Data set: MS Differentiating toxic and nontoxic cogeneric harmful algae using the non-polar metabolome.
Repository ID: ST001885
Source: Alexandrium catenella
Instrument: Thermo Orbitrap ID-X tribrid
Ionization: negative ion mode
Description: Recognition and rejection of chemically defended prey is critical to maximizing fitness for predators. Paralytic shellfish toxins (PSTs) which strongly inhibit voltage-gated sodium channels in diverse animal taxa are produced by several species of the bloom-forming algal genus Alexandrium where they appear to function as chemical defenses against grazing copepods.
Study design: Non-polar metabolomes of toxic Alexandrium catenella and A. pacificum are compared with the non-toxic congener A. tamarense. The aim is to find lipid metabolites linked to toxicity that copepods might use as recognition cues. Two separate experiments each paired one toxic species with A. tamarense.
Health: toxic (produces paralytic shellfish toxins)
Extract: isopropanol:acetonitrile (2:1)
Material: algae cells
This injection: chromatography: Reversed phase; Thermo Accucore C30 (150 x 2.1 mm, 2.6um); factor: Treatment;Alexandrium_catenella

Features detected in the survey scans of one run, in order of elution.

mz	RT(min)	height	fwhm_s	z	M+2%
720.371	6.76	3.9e5	3	1	-
903.636	6.76	2.6e5	3	1	-
1210.858	6.77	1.0e5	3	-	-
1143.734	6.77	1.0e5	3	-	-
913.713	6.77	9.5e4	7	1	-
527.448	6.77	9.1e4	2	-	-
1101.761	6.78	5.5e5	3	1	27
861.683	6.78	3.1e5	3	1	-
1543.386	6.79	4.6e5	3	1	-
959.641	6.79	2.8e5	2	1	-
939.715	6.79	1.4e5	6	1	-
1045.804	6.80	1.9e5	4	1	33
959.740	6.80	1.0e5	3	-	-
1001.710	6.81	3.0e5	8	1	-
965.731	6.81	2.1e5	7	-	-
1235.912	6.81	1.1e5	3	-	-
1193.750	6.83	4.7e5	4	1	41
1026.754	6.83	2.5e5	4	1	29
975.715	6.83	1.4e5	4	1	-
1011.571	6.83	1.4e5	3	-	-
1403.917	6.83	9.5e4	2	1	-
921.704	6.83	2.1e5	3	1	-
977.709	6.83	1.8e5	6	1	-
1625.101	6.83	1.6e5	3	1	44
1157.752	6.83	1.6e5	3	1	-
983.540	6.83	1.5e5	4	-	-
1003.725	6.83	1.4e5	4	-	-
966.734	6.83	1.3e5	7	-	-
1219.766	6.83	1.2e5	3	1	-
925.570	6.83	1.1e5	3	1	-
521.138	6.83	1.1e5	24	-	-
991.746	6.83	1.0e5	4	1	-
431.016	6.83	9.7e4	7	-	-
684.547	6.84	4.9e5	3	-	-
293.176	6.84	4.0e5	18	1	-
947.720	6.84	3.9e5	3	1	23
1020.608	6.84	2.1e5	3	1	-
1234.858	6.84	1.7e5	4	1	91
1372.910	6.84	1.6e5	3	1	47
815.576	6.84	1.5e5	2	1	-
